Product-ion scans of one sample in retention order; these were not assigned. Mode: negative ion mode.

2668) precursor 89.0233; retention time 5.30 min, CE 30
m/z,relative abundance
89.0234,1.00
85.9584,0.03
52.0195,0.03

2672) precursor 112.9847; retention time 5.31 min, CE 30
m/z,relative abundance
112.9851,0.03
68.9945,1.00

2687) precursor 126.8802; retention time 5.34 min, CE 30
m/z,relative abundance
126.8803,1.00
124.3004,0.07
123.0400,0.06
79.3805,0.06
74.4121,0.05
60.1591,0.06

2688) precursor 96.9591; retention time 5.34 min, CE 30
m/z,relative abundance
96.9591,1.00
79.9562,0.05
78.9579,0.35

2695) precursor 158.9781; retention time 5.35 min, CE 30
m/z,relative abundance
141.8676,0.15
131.9843,0.07
130.9829,1.00
114.9879,0.21
103.9886,0.04
102.9877,0.54
87.9934,0.03
86.9927,0.32
70.9977,0.15
61.9871,0.07

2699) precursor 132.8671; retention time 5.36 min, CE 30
m/z,relative abundance
132.8672,1.00
112.9847,0.01
75.9184,0.01
68.9945,0.08

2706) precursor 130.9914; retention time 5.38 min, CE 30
m/z,relative abundance
102.9876,0.05
61.9871,1.00

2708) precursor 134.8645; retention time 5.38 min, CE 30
m/z,relative abundance
134.8646,1.00
91.9220,0.02
90.9970,0.06
90.9237,0.03
66.9979,0.01
63.9985,0.01
62.9828,0.01

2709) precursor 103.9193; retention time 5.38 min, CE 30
m/z,relative abundance
103.9193,1.00
87.9241,0.10
81.8969,0.02
61.9869,0.03

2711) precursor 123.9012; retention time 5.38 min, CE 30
m/z,relative abundance
123.9011,0.58
105.9351,0.26
87.9242,1.00

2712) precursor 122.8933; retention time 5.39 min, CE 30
m/z,relative abundance
122.8934,1.00
95.0128,0.09
87.9238,0.11
78.9968,0.16
56.0029,0.05

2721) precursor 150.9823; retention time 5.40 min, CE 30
m/z,relative abundance
150.9827,0.06
136.0159,0.17
106.9921,1.00
94.9920,0.05
63.0020,0.39
61.9872,0.02

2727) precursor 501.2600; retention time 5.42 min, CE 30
m/z,relative abundance
199.1710,0.03
61.9871,1.00

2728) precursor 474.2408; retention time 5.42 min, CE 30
m/z,relative abundance
424.2490,0.22
224.0697,0.04
200.1740,0.04
199.1704,1.00
78.9578,0.06

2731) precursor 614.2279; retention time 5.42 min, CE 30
m/z,relative abundance
174.9559,0.87
146.9606,1.00
118.9654,0.11

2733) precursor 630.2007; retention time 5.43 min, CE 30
m/z,relative abundance
564.3317,0.02
524.1733,0.11
432.0677,0.02
224.0704,0.02
199.1717,0.02
191.9466,0.03
190.9284,0.23
189.9321,0.06
165.0754,0.02
146.9379,0.86
145.9411,0.19
103.9190,0.03
102.9478,1.00
101.9509,0.22
87.9241,0.11
78.9580,0.18
61.9870,0.06

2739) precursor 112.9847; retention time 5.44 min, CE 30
m/z,relative abundance
112.9846,0.03
68.9946,1.00

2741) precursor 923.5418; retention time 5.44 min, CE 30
m/z,relative abundance
484.2690,0.06
424.2485,0.25
224.0701,0.05
200.1737,0.03
199.1704,1.00
78.9580,0.05

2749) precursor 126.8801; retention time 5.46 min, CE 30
m/z,relative abundance
126.8803,1.00
100.0971,0.03
58.9236,0.02

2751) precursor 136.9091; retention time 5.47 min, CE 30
m/z,relative abundance
108.0207,0.04
93.9191,0.03
93.0335,0.03
92.9190,1.00
87.9242,0.03

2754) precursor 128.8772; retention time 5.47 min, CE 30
m/z,relative abundance
128.8772,1.00
87.9159,0.04
85.0648,0.04
85.0282,0.06
83.0491,0.11
61.9871,0.83
54.9448,0.03

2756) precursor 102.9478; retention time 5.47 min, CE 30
m/z,relative abundance
87.9241,1.00
68.9283,0.11
57.0333,0.12

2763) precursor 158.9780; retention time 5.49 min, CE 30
m/z,relative abundance
141.8675,0.29
131.9839,0.08
130.9828,1.00
114.9877,0.25
103.9888,0.05
102.9878,0.58
86.9928,0.30
70.9978,0.19
61.9871,0.05
57.9744,0.03

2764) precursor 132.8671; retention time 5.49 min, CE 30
m/z,relative abundance
132.8671,1.00
121.0823,0.01
112.9852,0.02
86.9684,0.01
76.0239,0.01
68.9946,0.11
63.9913,0.01
61.9872,0.02
50.8988,0.01

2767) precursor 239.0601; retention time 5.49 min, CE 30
m/z,relative abundance
224.0288,0.06
223.0288,1.00
148.9196,0.05
147.9173,0.03
144.8713,0.02
112.9849,0.02
101.9238,0.03
91.0211,0.13
74.9896,0.06

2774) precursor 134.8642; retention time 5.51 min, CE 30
m/z,relative abundance
134.8646,1.00
91.9220,0.02
90.9969,0.03
90.9235,0.06

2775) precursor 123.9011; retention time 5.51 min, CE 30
m/z,relative abundance
123.9013,0.74
105.9351,0.33
87.9240,1.00
72.9709,0.10

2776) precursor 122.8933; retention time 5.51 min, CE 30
m/z,relative abundance
122.8933,1.00
116.9909,0.07
105.9349,0.09
87.9243,0.12
78.9970,0.13
72.8879,0.06
62.0636,0.06

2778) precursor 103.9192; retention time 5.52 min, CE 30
m/z,relative abundance
103.9192,1.00
102.3642,0.03
91.5349,0.03
87.9242,0.05
79.3969,0.03
66.3362,0.03
60.1386,0.03
54.2426,0.03
53.6315,0.02
52.2197,0.03

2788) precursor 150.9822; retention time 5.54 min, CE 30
m/z,relative abundance
150.9825,0.06
136.0159,0.22
122.9515,0.06
106.9921,1.00
106.9559,0.02
104.9272,0.05
94.9919,0.07
63.0020,0.50
61.9872,0.02

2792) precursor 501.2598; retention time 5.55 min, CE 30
m/z,relative abundance
61.9871,1.00

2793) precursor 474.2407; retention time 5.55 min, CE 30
m/z,relative abundance
432.0783,0.03
424.2477,0.20
224.0707,0.03
200.1741,0.02
199.1704,1.00
165.0890,0.03
78.9580,0.06

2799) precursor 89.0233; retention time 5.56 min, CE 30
m/z,relative abundance
89.0233,1.00
81.8816,0.03
78.0202,0.03
73.7410,0.03
72.8670,0.03
69.7586,0.03
69.7444,0.03
68.1634,0.03
63.8348,0.02
56.3241,0.04
55.7254,0.03
52.4874,0.03

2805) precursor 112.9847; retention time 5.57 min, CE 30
m/z,relative abundance
112.9850,0.03
68.9946,1.00

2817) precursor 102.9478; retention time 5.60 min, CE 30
m/z,relative abundance
95.8720,0.13
87.9242,1.00
68.9525,0.12
59.0126,0.13
57.0333,0.17

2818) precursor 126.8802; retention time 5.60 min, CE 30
m/z,relative abundance
126.8802,1.00
117.5651,0.05
92.6291,0.05
73.8476,0.05
53.4059,0.04

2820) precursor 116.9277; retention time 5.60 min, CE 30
m/z,relative abundance
116.9277,1.00
106.9582,0.01
99.9249,0.29
73.0283,0.07
66.0085,0.08
59.0126,0.02

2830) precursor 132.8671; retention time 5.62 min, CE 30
m/z,relative abundance
132.8671,1.00
112.9847,0.02
84.8646,0.01
68.9945,0.07
61.9871,0.02

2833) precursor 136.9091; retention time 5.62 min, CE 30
m/z,relative abundance
124.9231,0.03
108.0209,0.10
93.0336,0.14
92.9189,1.00
87.9240,0.03
87.0985,0.02

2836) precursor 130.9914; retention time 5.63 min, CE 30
m/z,relative abundance
102.9879,0.04
61.9872,1.00

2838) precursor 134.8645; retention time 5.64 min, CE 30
m/z,relative abundance
134.8647,1.00
91.9221,0.02
90.9967,0.03
90.9232,0.02
75.0276,0.01
50.0440,0.01

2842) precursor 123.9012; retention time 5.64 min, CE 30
m/z,relative abundance
123.9013,1.00
105.9350,0.23
87.9241,0.96
66.9434,0.18

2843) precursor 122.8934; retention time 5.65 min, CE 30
m/z,relative abundance
122.8935,1.00
95.0133,0.08
87.9243,0.13
78.9969,0.17
76.9692,0.09

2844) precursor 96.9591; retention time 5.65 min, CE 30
m/z,relative abundance
96.9591,1.00
79.9563,0.05
78.9579,0.29

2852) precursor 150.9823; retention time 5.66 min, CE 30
m/z,relative abundance
150.9825,0.04
136.0159,0.30
122.9513,0.07
106.9921,1.00
106.9560,0.03
104.9271,0.02
94.9920,0.08
63.0020,0.42
61.9871,0.04

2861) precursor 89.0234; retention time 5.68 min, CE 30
m/z,relative abundance
89.0234,1.00
87.0075,0.03
72.5637,0.03
71.0125,0.04
68.7084,0.02
67.2496,0.02
65.7066,0.02

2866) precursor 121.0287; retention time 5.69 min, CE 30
m/z,relative abundance
121.0288,1.00
93.8712,0.04
93.0337,0.09
61.9871,0.06
50.0521,0.03

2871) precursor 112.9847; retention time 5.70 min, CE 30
m/z,relative abundance
112.9846,0.04
68.9946,1.00

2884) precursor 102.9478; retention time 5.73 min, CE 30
m/z,relative abundance
87.9241,1.00
59.0125,0.22

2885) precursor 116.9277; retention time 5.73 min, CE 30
m/z,relative abundance
116.9276,1.00
99.9248,0.25
90.0087,0.02
76.9583,0.01
73.0282,0.03
68.0820,0.02
66.0085,0.07
59.0126,0.02

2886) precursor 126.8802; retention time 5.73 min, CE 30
m/z,relative abundance
126.8803,1.00
58.9512,0.05
50.9555,0.04

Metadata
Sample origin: Homo sapiens
Instrument: Thermo Q Exactive Orbitrap
Time: 24 h
Treatment: normoxia (control)
Strain: 5637 bladder cancer cell line
Material: cultured cells
Method: negative mode, reversed phase
Sample: sample source: 5637 cells
Project: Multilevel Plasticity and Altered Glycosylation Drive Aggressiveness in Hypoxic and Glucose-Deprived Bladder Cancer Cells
